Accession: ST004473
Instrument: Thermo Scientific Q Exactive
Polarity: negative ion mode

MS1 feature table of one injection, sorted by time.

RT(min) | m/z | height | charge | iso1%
16.32 | 96.939 | 4.9e5 | - | -
16.32 | 141.069 | 1.3e5 | - | -
16.32 | 154.939 | 1.2e5 | - | -
16.33 | 97.006 | 1.6e5 | - | -
16.33 | 96.934 | 1.4e5 | - | -
16.34 | 254.913 | 7.0e5 | - | -
16.34 | 141.072 | 1.2e5 | - | -
16.34 | 119.077 | 1.1e5 | - | -
16.34 | 155.065 | 1.1e5 | - | -
16.34 | 95.011 | 7.7e4 | - | -
16.34 | 78.982 | 7.1e4 | - | -
16.34 | 196.902 | 5.6e4 | - | -
16.34 | 122.033 | 2.5e5 | - | -
16.34 | 118.994 | 1.4e5 | - | -
16.34 | 125.900 | 4.2e4 | - | -
16.35 | 96.939 | 5.2e5 | - | -
16.35 | 118.986 | 3.9e4 | - | -
16.37 | 118.993 | 1.3e5 | - | -
16.37 | 141.070 | 1.5e5 | - | -
16.37 | 78.981 | 8.5e4 | - | -
16.37 | 130.061 | 8.0e4 | - | -
16.37 | 107.036 | 7.3e4 | - | -
16.38 | 97.000 | 5.3e5 | - | -
16.38 | 76.970 | 2.6e5 | - | -
16.38 | 119.076 | 1.4e5 | - | -
16.38 | 155.063 | 1.4e5 | - | -
16.38 | 236.903 | 9.6e4 | - | -
16.38 | 154.947 | 9.4e4 | - | -
16.38 | 94.952 | 7.1e4 | - | -
16.38 | 332.891 | 5.6e4 | - | -
16.39 | 96.939 | 5.3e5 | - | -
16.39 | 140.963 | 1.5e5 | - | -
16.39 | 358.887 | 4.8e4 | - | -
16.40 | 96.999 | 3.8e5 | - | -
16.40 | 122.033 | 2.5e5 | 1 | 8
16.40 | 119.085 | 4.4e4 | - | -
16.40 | 125.900 | 4.2e4 | - | -
16.41 | 278.950 | 5.6e4 | - | -
16.42 | 280.910 | 5.9e4 | - | -
16.42 | 97.006 | 1.5e5 | - | -
16.43 | 120.035 | 3.7e5 | - | -
16.43 | 141.070 | 1.4e5 | - | -
16.44 | 130.061 | 6.6e4 | - | -
16.45 | 96.933 | 1.5e5 | - | -
16.45 | 74.024 | 4.6e4 | - | -
16.45 | 154.942 | 1.2e5 | - | -
16.45 | 394.846 | 4.7e4 | - | -
16.45 | 125.900 | 4.3e4 | - | -
16.46 | 272.924 | 8.4e4 | - | -
16.46 | 130.061 | 8.2e4 | - | -
16.47 | 154.947 | 9.4e4 | - | -
16.48 | 155.065 | 1.3e5 | - | -
16.48 | 96.934 | 1.3e5 | - | -
16.48 | 95.011 | 9.1e4 | - | -
16.48 | 154.930 | 4.4e4 | - | -
16.48 | 120.035 | 3.8e5 | - | -
16.49 | 96.939 | 4.7e5 | - | -
16.49 | 130.061 | 6.6e4 | - | -
16.49 | 120.987 | 4.2e4 | - | -
16.50 | 378.887 | 3.9e4 | - | -
16.51 | 96.977 | 2.1e5 | - | -
16.51 | 155.075 | 4.3e4 | - | -
16.51 | 141.080 | 4.4e4 | - | -
16.51 | 119.084 | 4.2e4 | - | -
16.52 | 196.904 | 5.4e4 | - | -
16.53 | 120.035 | 3.9e5 | - | -
16.53 | 374.847 | 3.9e4 | - | -
16.53 | 194.937 | 1.6e5 | - | -
16.53 | 95.011 | 1.0e5 | - | -
16.53 | 78.982 | 7.2e4 | - | -
16.55 | 118.985 | 4.5e4 | - | -
16.56 | 154.940 | 1.5e5 | - | -
16.56 | 118.993 | 1.4e5 | - | -
16.56 | 119.085 | 4.4e4 | - | -
16.56 | 141.082 | 4.4e4 | - | -
16.57 | 96.939 | 3.9e5 | - | -
16.57 | 154.947 | 1.0e5 | - | -
16.57 | 97.000 | 4.7e5 | - | -
16.57 | 119.076 | 1.5e5 | - | -
16.57 | 276.895 | 6.9e4 | - | -
16.58 | 140.965 | 1.2e5 | - | -
16.58 | 94.952 | 1.0e5 | - | -
16.58 | 78.937 | 6.6e4 | - | -
16.58 | 130.061 | 6.3e4 | - | -
16.60 | 141.070 | 1.3e5 | - | -
16.60 | 314.880 | 2.3e5 | - | -
16.60 | 174.938 | 8.1e4 | - | -
16.61 | 120.035 | 3.9e5 | - | -
16.61 | 154.940 | 1.5e5 | - | -
16.61 | 140.963 | 1.4e5 | - | -
16.61 | 118.993 | 1.4e5 | - | -
16.61 | 94.951 | 1.1e5 | - | -
16.61 | 196.976 | 4.4e4 | - | -
16.61 | 98.967 | 3.9e4 | - | -
16.62 | 352.850 | 1.1e5 | - | -
16.63 | 96.940 | 3.7e5 | - | -
16.63 | 91.030 | 4.2e4 | - | -
16.63 | 136.052 | 4.1e4 | - | -
16.63 | 97.001 | 4.3e5 | - | -
16.63 | 140.964 | 1.4e5 | - | -
16.63 | 141.071 | 1.4e5 | - | -
16.63 | 119.077 | 1.2e5 | - | -
16.63 | 78.937 | 7.1e4 | - | -
16.64 | 122.033 | 2.0e5 | - | -
16.64 | 255.913 | 4.4e4 | - | -
16.65 | 76.970 | 3.2e5 | - | -
16.65 | 138.988 | 5.0e4 | - | -
16.65 | 97.006 | 1.3e5 | - | -
16.66 | 97.000 | 4.4e5 | - | -
16.66 | 155.063 | 1.6e5 | - | -
16.66 | 141.070 | 1.4e5 | - | -
16.66 | 95.010 | 1.2e5 | - | -
16.66 | 101.061 | 2.1e5 | - | -
16.67 | 103.040 | 2.5e5 | - | -
16.67 | 154.947 | 1.3e5 | - | -
16.67 | 98.956 | 6.0e4 | - | -
16.67 | 294.906 | 4.8e4 | - | -
16.67 | 130.061 | 7.0e4 | - | -
16.69 | 96.939 | 4.3e5 | - | -
16.70 | 76.970 | 3.3e5 | - | -
16.71 | 200.943 | 7.3e4 | - | -
16.72 | 96.940 | 3.2e5 | - | -
16.72 | 91.030 | 4.4e4 | - | -
16.73 | 130.061 | 7.7e4 | - | -
16.73 | 176.944 | 7.0e4 | - | -
16.73 | 97.000 | 4.1e5 | - | -
16.74 | 97.006 | 1.2e5 | - | -
16.76 | 94.972 | 5.5e4 | - | -
16.76 | 136.051 | 3.8e4 | - | -
16.77 | 120.035 | 4.5e5 | - | -
16.77 | 96.933 | 1.2e5 | - | -
16.77 | 130.061 | 7.5e4 | - | -
16.77 | 154.928 | 6.0e4 | - | -
16.77 | 174.954 | 5.7e4 | - | -
16.78 | 97.007 | 7.8e4 | - | -
16.78 | 155.065 | 1.4e5 | - | -
16.78 | 119.077 | 1.2e5 | - | -
16.78 | 95.011 | 1.1e5 | - | -
16.78 | 78.982 | 6.3e4 | - | -
16.78 | 78.937 | 6.3e4 | - | -
16.79 | 122.025 | 9.0e4 | - | -
16.79 | 270.934 | 5.3e4 | - | -
16.79 | 107.025 | 4.8e4 | - | -
16.80 | 91.030 | 5.8e4 | - | -
16.80 | 154.947 | 1.3e5 | - | -
16.83 | 96.939 | 4.1e5 | - | -
16.83 | 154.940 | 1.7e5 | - | -
16.83 | 140.964 | 1.5e5 | - | -
16.83 | 274.872 | 4.8e5 | - | -
16.84 | 103.040 | 2.5e5 | - | -
16.84 | 97.006 | 1.2e5 | - | -
16.84 | 155.075 | 5.0e4 | - | -
16.84 | 195.906 | 4.5e5 | - | -
16.84 | 141.080 | 4.7e4 | - | -
16.84 | 119.084 | 4.2e4 | - | -
16.85 | 156.991 | 4.9e5 | - | -
16.85 | 198.983 | 1.2e5 | - | -
16.85 | 130.061 | 7.2e4 | - | -
16.85 | 350.901 | 4.1e4 | - | -
16.86 | 278.921 | 4.8e4 | - | -
16.86 | 192.911 | 1.6e5 | - | -
16.87 | 91.030 | 4.9e4 | - | -
16.87 | 118.993 | 1.5e5 | - | -
16.88 | 136.991 | 2.0e5 | - | -
16.88 | 130.061 | 7.3e4 | - | -
16.88 | 157.976 | 4.1e4 | - | -
16.88 | 97.001 | 3.6e5 | - | -
16.89 | 96.939 | 3.9e5 | - | -
16.89 | 234.914 | 1.6e5 | - | -
16.89 | 175.946 | 1.0e5 | - | -
16.89 | 97.006 | 1.2e5 | - | -
16.89 | 253.924 | 4.6e4 | - | -
16.90 | 143.108 | 2.7e5 | - | -
16.90 | 157.006 | 1.9e5 | - | -
16.91 | 76.970 | 3.5e5 | - | -
16.91 | 130.061 | 6.7e4 | - | -
16.91 | 246.950 | 4.5e4 | - | -
16.91 | 119.085 | 4.3e4 | - | -
16.91 | 141.081 | 4.2e4 | - | -
16.92 | 96.933 | 1.0e5 | - | -
16.92 | 78.937 | 6.0e4 | - | -
16.93 | 272.883 | 7.0e5 | - | -
16.93 | 350.861 | 8.9e4 | - | -
16.93 | 154.928 | 6.3e4 | - | -
16.93 | 314.930 | 4.3e4 | - | -
16.94 | 97.006 | 1.0e5 | - | -
16.94 | 122.025 | 8.8e4 | - | -
16.94 | 356.898 | 4.3e4 | - | -
16.95 | 166.984 | 4.6e5 | - | -
16.95 | 312.891 | 7.0e4 | - | -
16.95 | 97.000 | 3.8e5 | - | -
16.95 | 154.947 | 1.4e5 | - | -
16.95 | 130.061 | 7.3e4 | - | -
16.95 | 91.030 | 6.8e4 | - | -
16.95 | 138.971 | 6.8e4 | - | -
16.96 | 97.005 | 1.1e5 | - | -
16.96 | 141.080 | 4.3e4 | - | -
16.96 | 119.084 | 4.2e4 | - | -
16.96 | 270.889 | 4.5e4 | - | -
16.97 | 252.924 | 3.6e5 | - | -
